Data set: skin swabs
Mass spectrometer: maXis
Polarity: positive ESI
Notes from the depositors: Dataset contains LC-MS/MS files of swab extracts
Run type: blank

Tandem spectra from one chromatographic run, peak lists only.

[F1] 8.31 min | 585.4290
m/z (Th)|I(rel)
87.0811|2
89.0599|5
132.1078|4
185.1911|5
208.1668|2
219.1627|3
221.0672|3
263.1817|3
274.2405|3
353.2992|4
365.2560|2
379.1449|3
465.3797|3
490.8409|3
534.7469|3
561.8391|4
569.5223|3
582.4071|43
582.4811|4
582.9027|17
583.4131|14
585.4324|100

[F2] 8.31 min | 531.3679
m/z (Th)|I(rel)
87.0454|13
171.1709|11
177.1152|10
201.1308|6
227.9358|7
229.1344|11
233.1334|9
235.9337|9
263.1833|8
273.8525|8
279.2379|9
310.3154|9
337.3212|10
338.3080|7
351.2384|9
392.8914|7
431.3730|9
475.3203|7
511.4071|7
528.3843|13
529.4197|11
531.3671|100

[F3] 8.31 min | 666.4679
m/z (Th)|I(rel)
87.0790|21
103.0804|19
131.1026|20
162.1184|19
201.1645|19
206.1313|25
212.2029|19
284.2130|22
303.1689|24
309.2841|37
359.2613|23
366.3768|28
375.3182|25
448.3352|20
459.2898|21
577.3440|21
643.4709|27
662.9506|38
663.4384|100
663.9373|22
664.4996|20
664.6137|27

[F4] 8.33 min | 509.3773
m/z (Th)|I(rel)
101.0586|5
115.0724|3
130.1550|2
133.0950|3
197.0504|3
215.1278|3
244.2294|3
250.1348|2
257.2945|4
397.2788|2
418.0417|3
443.4252|3
448.3505|2
449.7756|2
506.3764|3
506.4058|4
507.3352|3
507.3598|2
509.3781|100

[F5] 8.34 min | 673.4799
m/z (Th)|I(rel)
159.1395|5
177.1157|10
228.1052|6
283.2624|6
306.1665|5
309.2830|5
321.2939|6
337.2477|6
366.2273|6
385.8038|6
469.2940|7
484.2069|5
548.3660|8
639.5481|6
641.3506|6
665.9508|6
670.4682|11
670.5431|10
670.6962|5
671.4662|6
671.5114|8
673.4881|100

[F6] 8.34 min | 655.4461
m/z (Th)|I(rel)
89.0598|11
103.0787|5
104.0787|8
117.0921|6
143.1058|8
179.1187|10
182.1284|7
228.1677|7
229.1212|6
243.1192|6
243.2281|5
243.2472|6
271.2049|7
297.1790|5
341.9940|5
365.1982|6
370.3272|5
401.2440|6
636.4328|6
653.3813|6
653.4612|17
655.4495|100

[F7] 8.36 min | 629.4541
m/z (Th)|I(rel)
173.1192|3
202.1657|5
235.0961|3
240.2385|4
241.2332|3
247.8245|5
254.2497|3
261.1331|7
264.0942|3
371.1079|3
372.2068|4
373.2030|4
425.9087|5
447.1159|3
483.3904|3
491.3762|5
543.2963|4
552.7231|3
626.4971|5
626.9290|8
627.4971|9
629.4615|100

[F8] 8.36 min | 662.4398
m/z (Th)|I(rel)
132.1085|7
203.1800|7
211.0179|10
215.1194|11
227.0673|7
229.2234|7
276.0453|7
287.1493|7
291.2626|7
292.2201|7
315.1837|6
325.2182|7
342.2102|8
362.3381|7
381.1974|8
424.2523|9
451.3866|7
601.4334|7
645.8488|8
652.3793|7
659.4319|13
662.4353|100

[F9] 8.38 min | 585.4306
m/z (Th)|I(rel)
82.9480|6
148.9118|3
175.1325|4
178.1237|3
214.1478|4
221.0855|5
243.2752|3
249.1803|3
288.1516|3
308.0236|3
329.1949|12
330.2003|5
332.3015|5
443.3162|3
538.4020|3
582.4027|17
582.4771|14
582.9016|30
583.4018|13
583.4671|11
583.8640|3
585.4330|100

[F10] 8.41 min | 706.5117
m/z (Th)|I(rel)
88.0473|28
99.0773|30
115.0624|25
115.0764|25
117.0912|60
157.1228|26
173.1169|26
175.1317|100
178.1160|25
233.1738|95
247.1553|24
251.1882|25
263.1865|23
314.0218|29
349.2655|41
463.4747|30
470.7791|26
523.3742|33
537.3651|27
600.4183|26
608.4099|28
704.5195|37

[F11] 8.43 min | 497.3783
m/z (Th)|I(rel)
101.0951|4
117.0951|4
121.0181|2
182.8932|3
191.0186|3
226.2249|2
229.1209|3
270.3028|3
280.0653|3
280.8111|3
284.8206|3
371.2304|2
429.4915|3
434.7738|3
457.3993|2
475.4003|2
489.7927|2
494.5534|5
494.8382|3
495.3322|3
495.5502|4
497.3817|100

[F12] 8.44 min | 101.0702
m/z (Th)|I(rel)
100.5072|26
101.0718|100

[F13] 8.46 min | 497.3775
m/z (Th)|I(rel)
81.0325|6
98.9846|5
172.0830|7
228.1143|8
262.1020|6
270.3089|6
274.7995|5
275.7699|6
285.1078|6
302.2244|5
343.9924|6
367.7932|7
450.4012|6
459.1587|6
475.3877|8
489.8083|9
490.7959|6
494.5613|30
495.2423|5
495.2989|28
495.5613|11
497.3781|100

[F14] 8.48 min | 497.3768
m/z (Th)|I(rel)
87.0783|12
107.9652|19
116.9933|22
213.1099|10
228.1300|17
278.0481|20
362.7788|15
381.8018|20
396.9984|16
408.8017|12
437.2780|11
447.2159|24
450.2789|23
457.4122|13
475.3941|17
477.4014|9
494.3595|14
494.5674|91
495.2903|33
495.5128|16
495.5627|29
497.3778|100

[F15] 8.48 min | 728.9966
m/z (Th)|I(rel)
119.1039|9
125.1260|8
157.1235|8
177.1112|14
217.1448|9
227.2057|12
291.2247|8
299.1822|9
300.9206|8
301.1766|8
475.3122|16
506.3494|13
550.7552|9
607.8853|8
638.9083|9
669.9062|9
699.4739|8
726.0231|8
726.4785|8
726.5182|11
727.4847|57
729.0055|100

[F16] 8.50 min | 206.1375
m/z (Th)|I(rel)
76.0756|60
102.0534|87
113.0579|33
147.0576|28
163.0895|23
165.1128|21
170.1188|88
188.1273|100
189.1333|24

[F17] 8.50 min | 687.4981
m/z (Th)|I(rel)
101.0610|7
147.1017|6
175.0956|4
191.1239|3
206.1595|3
209.1199|4
226.2155|3
329.0045|3
339.3116|3
345.2918|3
353.6993|3
431.2589|7
602.0523|3
634.7378|3
668.4928|3
684.4877|14
684.5517|4
684.9756|8
685.4662|14
685.5330|7
685.7035|3
687.5020|100

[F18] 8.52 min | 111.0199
m/z (Th)|I(rel)
96.9882|100
111.0171|15

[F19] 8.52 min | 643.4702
m/z (Th)|I(rel)
89.0623|7
133.0837|5
161.1110|5
228.1246|6
278.8582|7
310.9196|5
315.1121|5
329.1920|4
341.2093|5
364.2218|8
387.2332|12
411.7435|4
567.3094|4
589.4299|4
599.3030|4
607.3528|4
609.3911|4
640.5127|6
640.5670|4
640.9129|6
641.4633|9
643.4780|100

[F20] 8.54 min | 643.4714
m/z (Th)|I(rel)
151.0754|2
152.0619|2
190.9028|2
205.1604|1
226.2209|3
227.1273|2
229.1963|2
289.2070|1
309.2755|1
316.8585|2
319.2177|1
329.2349|1
330.1974|2
415.2626|1
426.8051|1
564.9049|1
589.3826|2
622.4219|2
640.4502|2
641.4778|3
641.5261|4
643.4725|100

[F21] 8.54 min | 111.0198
m/z (Th)|I(rel)
99.5136|100
100.5107|71
108.5189|68
109.5137|87

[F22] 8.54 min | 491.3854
m/z (Th)|I(rel)
98.9846|22
200.8619|9
223.0606|8
226.1344|10
245.7951|11
251.1120|10
251.2699|13
267.2709|33
273.1872|10
286.0822|13
291.8294|9
312.2802|13
324.7422|8
350.2318|10
363.7805|8
365.2453|55
366.2421|9
393.7865|8
403.3558|10
475.3807|10
475.4120|7
491.3872|100

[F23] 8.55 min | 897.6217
m/z (Th)|I(rel)
175.1128|4
227.1933|3
228.1228|4
271.1485|3
273.1544|4
356.2117|3
375.1854|4
384.9107|5
410.7479|4
459.3817|5
479.2347|4
522.4017|3
560.3938|4
561.0284|4
571.3776|3
812.5140|5
815.0513|4
855.1920|4
893.6122|4
894.6937|5
896.0706|4
897.6194|100

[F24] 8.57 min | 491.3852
m/z (Th)|I(rel)
95.0895|38
97.1016|26
98.9847|62
111.1192|35
145.1160|30
165.1663|69
201.8642|38
225.1220|53
266.2564|25
268.2665|36
280.8206|26
353.9505|24
365.2475|100
374.7976|28
382.1349|22
434.9510|22
452.8839|22
453.3651|24
453.7848|29
475.3783|30
489.4137|24
491.3834|78

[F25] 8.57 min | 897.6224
m/z (Th)|I(rel)
170.0905|2
177.1100|2
227.2026|2
291.7205|3
311.0977|2
331.1703|5
376.2073|2
507.3256|2
553.3481|3
563.3610|2
575.3582|2
612.4496|2
659.4323|2
680.4556|2
699.4999|2
811.5178|5
861.3814|2
881.6680|2
888.5792|4
893.6631|4
895.6103|3
897.6296|100

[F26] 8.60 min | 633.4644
m/z (Th)|I(rel)
101.0663|3
103.0797|2
155.0650|3
190.1269|2
243.1452|3
269.1875|3
272.0318|4
301.1765|2
315.2020|2
317.2301|3
369.7216|2
448.3124|2
465.1106|2
487.3664|2
507.3298|6
508.3334|3
591.4371|2
619.0867|2
630.4756|2
631.4446|6
631.5164|3
633.4711|100

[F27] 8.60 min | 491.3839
m/z (Th)|I(rel)
95.0852|25
98.9836|27
99.0829|18
109.1031|14
127.1441|12
141.1548|14
155.1384|14
181.1953|14
183.1726|13
228.1204|16
234.1337|22
250.2579|13
252.1581|21
267.2628|16
316.8108|24
341.2808|15
365.2417|51
436.9014|13
475.3993|53
476.3955|17
479.8329|13
491.3873|100

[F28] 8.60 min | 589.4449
m/z (Th)|I(rel)
117.0913|3
129.0956|5
175.1341|3
185.1589|5
199.0925|3
206.1447|10
221.1454|3
250.1823|5
301.9338|4
303.8358|5
310.2860|4
331.8102|4
394.3995|3
441.1758|4
463.3052|3
505.3424|3
583.8793|4
586.4855|4
586.5885|3
587.4206|4
587.5432|22
589.4460|100

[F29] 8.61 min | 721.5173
m/z (Th)|I(rel)
145.1201|1
184.0998|1
184.8884|1
186.0853|1
211.0746|1
228.1171|1
243.1214|1
259.1100|1
263.1915|1
303.1346|1
317.1776|1
347.1739|1
468.8079|1
571.4105|1
635.4186|1
668.8149|1
680.9475|1
717.9542|1
718.5875|1
719.5033|1
719.6256|1
721.5206|100

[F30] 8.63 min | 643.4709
m/z (Th)|I(rel)
75.0450|3
93.0730|5
146.9083|3
217.1086|4
227.1960|6
242.1397|3
281.3304|4
359.1989|6
375.2220|4
383.2426|4
397.3088|3
438.2899|3
445.3087|3
513.3673|3
544.9656|4
585.4331|3
640.4316|3
640.4724|4
640.5227|9
641.4289|6
641.5443|4
643.4733|100

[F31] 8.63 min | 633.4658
m/z (Th)|I(rel)
111.0435|1
171.0607|2
200.0985|1
228.1164|1
230.2449|1
241.1893|1
243.1215|3
255.1895|1
291.0854|1
339.2701|1
353.2354|1
375.3015|1
381.1862|1
394.4064|1
431.0041|1
489.3099|1
508.3330|1
545.7570|1
548.3550|1
606.3475|1
631.4431|2
633.4687|100

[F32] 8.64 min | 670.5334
m/z (Th)|I(rel)
106.0766|18
133.0878|17
173.1308|16
186.2199|17
217.0911|17
228.1180|33
243.1727|15
243.2151|17
309.2210|23
313.2134|16
432.0902|16
433.9103|18
472.3748|18
498.1894|24
624.5336|54
625.5357|52
652.4330|15
652.5396|100
654.5266|15
668.5068|24
668.9501|22
670.5298|79

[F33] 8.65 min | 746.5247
m/z (Th)|I(rel)
85.0620|38
101.0573|31
115.0735|30
117.0894|100
174.0845|28
215.1449|58
228.1142|39
233.1693|59
235.1652|32
323.2030|32
387.2388|38
460.1885|26
482.3953|29
505.3374|46
563.3751|36
567.3744|38
579.4119|27
617.4248|41
720.4142|28
725.4940|28
744.5483|44
744.5855|68

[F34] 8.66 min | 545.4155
m/z (Th)|I(rel)
102.0905|2
117.0897|2
171.0712|3
240.2372|2
246.0580|2
259.1641|3
283.2000|3
293.1455|2
296.3223|2
298.3636|3
317.1569|1
348.1894|2
392.9430|2
414.0528|3
419.2826|3
487.3177|3
499.8414|2
500.3639|3
501.3407|2
525.6963|2
543.3943|1
545.4161|100

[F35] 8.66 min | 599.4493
m/z (Th)|I(rel)
107.0901|11
146.9424|8
177.1620|5
218.1218|9
228.1311|7
254.1986|5
282.2851|9
298.0919|5
315.1750|17
357.2581|5
395.2249|7
429.8009|7
435.2110|5
458.1401|5
519.3272|4
557.3036|5
596.3198|6
596.4051|10
596.4925|4
597.3255|5
597.4321|4
599.4518|100

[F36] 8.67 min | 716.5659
m/z (Th)|I(rel)
101.0581|12
165.0867|14
166.1033|17
191.1415|14
207.1300|9
221.1497|10
275.2344|13
286.1305|10
291.2260|14
326.2437|10
395.7763|10
418.3925|9
505.3326|11
573.3984|20
632.4225|13
679.4697|14
699.5298|11
702.5405|10
713.5197|16
713.9852|10
714.4789|23
716.5615|100

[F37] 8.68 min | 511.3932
m/z (Th)|I(rel)
103.0756|4
105.0658|3
127.0307|2
153.1638|2
173.0840|2
227.1257|2
228.1163|5
255.1555|2
258.0799|2
343.1831|2
344.9572|2
347.8360|3
353.2412|3
379.8210|1
386.9421|3
387.2342|2
426.9273|2
444.9212|2
491.2843|2
508.5786|8
509.5829|2
511.3932|100

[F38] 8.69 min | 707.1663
m/z (Th)|I(rel)
101.0577|15
115.0760|5
157.1291|3
223.0728|3
224.0668|3
225.0543|4
226.0411|4
233.1674|3
266.9967|3
281.0473|4
287.0044|6
299.0526|3
355.0691|6
357.0646|13
358.0668|3
364.2082|3
371.0965|8
372.1027|5
472.3524|5
649.0942|3
705.4692|4
707.1641|100

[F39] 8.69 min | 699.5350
m/z (Th)|I(rel)
101.0589|60
185.0790|20
191.1336|18
223.0607|31
225.0401|34
233.1738|20
266.9978|18
269.1248|21
281.0536|32
283.2564|16
339.0796|16
341.0203|31
355.0641|99
371.0999|100
429.0812|62
445.1197|55
519.1461|16
573.3983|19
574.4122|32
667.1755|19
697.5109|25
697.9035|18

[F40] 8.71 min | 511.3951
m/z (Th)|I(rel)
208.1500|2
227.1274|4
228.1275|8
233.1734|3
247.1048|8
254.2090|2
257.9261|2
270.3208|3
290.2061|2
299.3089|2
314.8078|3
336.8014|5
342.7854|2
343.7644|2
387.2215|3
433.0186|2
449.4342|2
470.2873|3
508.5834|6
509.3256|3
509.5753|3
511.3944|100

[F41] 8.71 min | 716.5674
m/z (Th)|I(rel)
87.0419|16
101.0594|19
115.0733|15
131.0704|16
192.9018|16
211.1332|17
228.1208|15
233.1734|15
245.1864|19
291.2324|29
331.2047|17
390.3255|17
423.3130|16
463.3425|19
603.8151|18
673.4377|16
680.4093|16
699.5337|28
712.5332|23
713.5266|78
714.5228|94
716.5659|100

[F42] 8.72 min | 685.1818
m/z (Th)|I(rel)
89.0570|56
175.1362|50
227.0966|41
228.2000|45
255.2502|44
261.1309|55
288.0692|44
295.2253|53
309.2295|41
341.2072|68
363.1994|38
371.0906|93
372.1065|63
429.1053|42
431.0883|60
445.1226|81
446.1276|39
465.9853|37
513.3471|49
681.5001|45
683.4344|86
683.5650|100

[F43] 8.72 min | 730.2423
m/z (Th)|I(rel)
87.0805|6
163.1121|6
185.1848|6
227.0996|7
270.2496|6
305.1571|10
322.1008|7
336.2530|6
341.1959|6
449.2711|7
490.3872|8
507.3534|6
516.3810|53
517.3969|22
529.3521|5
591.3807|7
727.5321|20
727.5828|100
727.9539|6
728.4352|6
728.4787|7
728.5735|70

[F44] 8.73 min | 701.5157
m/z (Th)|I(rel)
101.0627|6
131.0409|6
149.0420|10
151.0988|5
190.8999|8
223.0640|7
243.2284|6
299.0605|5
337.7601|6
355.0738|9
363.2244|7
371.1026|8
472.3625|7
482.7500|5
513.3786|5
573.3865|5
661.4384|5
698.4752|5
699.0034|5
699.5143|6
699.5577|6
701.5147|100

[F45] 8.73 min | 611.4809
m/z (Th)|I(rel)
118.0759|20
121.0630|31
133.0822|17
133.1039|22
157.1235|21
159.0171|19
177.1183|21
217.1068|30
282.2757|17
309.2886|22
326.9616|17
359.2024|24
366.0131|20
377.2057|21
442.2982|23
454.9776|23
462.9154|18
485.3477|100
486.3642|23
544.9703|18
550.6417|19
611.4746|23

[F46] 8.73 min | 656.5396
m/z (Th)|I(rel)
121.0654|54
133.0824|37
177.0907|26
209.1247|36
301.2162|26
325.2581|27
334.1946|24
349.1943|27
371.1107|25
428.2989|25
428.3374|27
489.7600|31
527.4011|35
529.3779|100
591.0909|25
636.5179|40
653.7842|32
653.9197|34
654.1021|31
654.5192|46
654.9384|33
656.5460|94

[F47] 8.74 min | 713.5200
m/z (Th)|I(rel)
76.0710|7
163.0851|8
175.1353|8
213.2387|8
227.2211|8
228.1176|6
228.1991|9
261.0495|9
297.1008|8
335.2521|7
342.3602|7
375.1866|8
442.3114|7
486.3405|6
560.3884|7
587.5306|7
667.4221|7
709.4576|8
710.5408|8
711.1808|6
711.4674|9
713.5117|100

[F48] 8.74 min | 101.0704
m/z (Th)|I(rel)
99.6997|5
100.0818|25
101.0707|100
101.1410|10

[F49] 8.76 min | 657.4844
m/z (Th)|I(rel)
117.0869|4
165.0892|4
173.1326|4
177.1235|4
219.1743|3
228.1339|6
255.1552|4
274.8787|3
308.7161|4
354.9799|4
359.7619|3
402.3127|5
428.3407|7
529.3702|10
609.1723|3
612.4886|5
615.6778|3
619.4186|3
654.4578|5
655.2741|3
655.5069|5
657.4920|100

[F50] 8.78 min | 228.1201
m/z (Th)|I(rel)
129.1484|12
146.0968|8
163.9455|15
200.9758|11
204.9886|9
211.0945|12
228.1235|100

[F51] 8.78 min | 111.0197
m/z (Th)|I(rel)
93.0444|100

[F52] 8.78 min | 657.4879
m/z (Th)|I(rel)
116.1086|4
175.1386|3
256.1553|3
260.2511|3
263.0569|3
265.0957|3
282.2765|3
284.8142|3
300.0829|3
324.2040|4
352.0381|3
357.2145|4
373.2187|11
403.2375|4
417.0305|4
428.3516|5
529.3699|4
598.9078|3
640.4209|3
654.5202|3
655.7576|3
657.4902|100

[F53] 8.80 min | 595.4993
m/z (Th)|I(rel)
117.1046|4
155.0721|4
191.1815|4
221.1865|5
234.1278|7
284.8105|5
286.9815|5
312.2968|9
326.9781|7
328.2154|4
338.7584|4
384.3085|29
385.3145|9
386.3208|4
394.9957|4
408.3786|7
423.4470|9
424.4343|4
557.3817|6
592.6078|5
593.4068|5
595.5013|100

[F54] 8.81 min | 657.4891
m/z (Th)|I(rel)
80.9497|5
89.0597|5
117.0898|4
157.1197|5
200.1050|5
203.1067|4
312.3042|5
317.8061|4
355.2387|3
373.2182|11
374.2188|7
414.2964|4
437.2524|5
441.2831|4
455.3218|4
506.4962|4
510.6164|4
613.3550|4
654.5365|15
655.4824|6
655.5184|10
657.4932|100

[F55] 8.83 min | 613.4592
m/z (Th)|I(rel)
107.0845|3
127.1472|3
161.0920|3
190.8972|4
193.1259|3
197.1170|4
229.1266|3
267.0247|4
290.2192|3
325.1323|3
329.2024|8
346.7707|3
357.2815|3
367.7083|3
369.1687|3
375.3129|3
446.0609|2
524.3216|3
610.4979|25
611.4359|4
611.5052|20
613.4647|100

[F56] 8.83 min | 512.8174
m/z (Th)|I(rel)
94.0663|45
107.0843|35
153.0370|34
176.1356|40
217.8079|34
226.1188|29
227.1978|100
229.1407|47
229.2185|31
261.1445|44
262.8046|26
309.1529|32
310.9131|37
338.8022|31
357.0191|33
388.1414|34
408.8405|39
419.2769|41
480.1099|30
487.7941|30
489.8138|33
510.5882|37

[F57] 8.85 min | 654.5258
m/z (Th)|I(rel)
133.0891|2
169.0848|2
239.0960|3
255.8628|2
261.1366|4
289.2114|2
299.1151|2
320.1695|2
343.9973|2
373.2097|3
394.3948|4
427.9594|2
433.2488|3
439.2718|4
442.2927|2
582.4133|2
625.9587|2
634.0849|3
652.5497|3
652.6140|2
652.9148|2
654.5292|100

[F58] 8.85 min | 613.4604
m/z (Th)|I(rel)
166.0984|4
200.1764|3
217.1104|4
228.1229|2
235.2101|3
266.9993|4
329.1997|8
330.1977|4
351.1098|3
351.2635|3
357.0105|2
387.1577|3
561.4073|3
565.5566|3
570.4865|3
597.2834|3
610.3664|3
610.5013|84
610.8970|3
610.9355|5
611.5019|55
613.4677|100

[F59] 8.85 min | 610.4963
m/z (Th)|I(rel)
156.1116|2
182.1254|2
217.1041|9
218.1104|2
233.1798|1
271.1490|2
282.2743|1
305.2058|2
325.3106|2
329.1807|2
330.1980|1
394.4102|2
442.2975|2
444.2705|1
473.3060|1
475.3777|2
494.3694|2
551.6313|3
561.4032|2
575.4374|1
608.0971|1
610.5033|100

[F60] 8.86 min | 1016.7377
m/z (Th)|I(rel)
227.2022|100
228.2068|17
275.1103|8
304.2299|6
359.2914|7
361.9825|8
390.2222|6
467.3978|8
487.3117|7
513.3480|10
554.8552|6
639.4863|8
793.4714|6
831.3828|10
849.0188|7
852.5800|6
859.5999|8
861.3355|6
881.5108|7
955.6751|8
1013.2001|8
1016.7299|14

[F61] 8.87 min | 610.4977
m/z (Th)|I(rel)
119.0933|6
124.0857|5
180.8697|4
185.1950|5
217.1037|13
218.1029|6
228.1250|4
259.2415|7
283.2575|5
301.1767|7
301.2106|9
309.2735|4
329.1935|7
343.1512|6
355.0665|6
402.3174|4
403.3247|4
442.7752|6
523.9417|4
551.6207|9
608.4977|7
610.5046|100

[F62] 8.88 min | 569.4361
m/z (Th)|I(rel)
117.0930|3
165.1645|3
185.0786|4
191.1472|3
227.1967|2
228.1189|5
229.1370|3
233.1156|3
243.1375|3
283.2679|3
285.1573|6
299.3151|5
311.3144|2
319.1599|3
325.3045|3
429.1478|3
566.4744|48
566.5600|3
566.6653|2
567.4148|2
567.4779|26
569.4382|100

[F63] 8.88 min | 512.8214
m/z (Th)|I(rel)
183.1831|53
185.1950|40
222.9408|36
225.1321|45
228.1233|43
229.1376|29
283.1747|50
293.9347|37
337.7947|36
355.2328|36
361.8002|45
369.2029|33
387.2251|65
391.6873|29
435.3857|43
471.7948|64
477.0115|50
478.3159|62
495.3888|42
509.5350|45
509.5856|100
510.5876|38
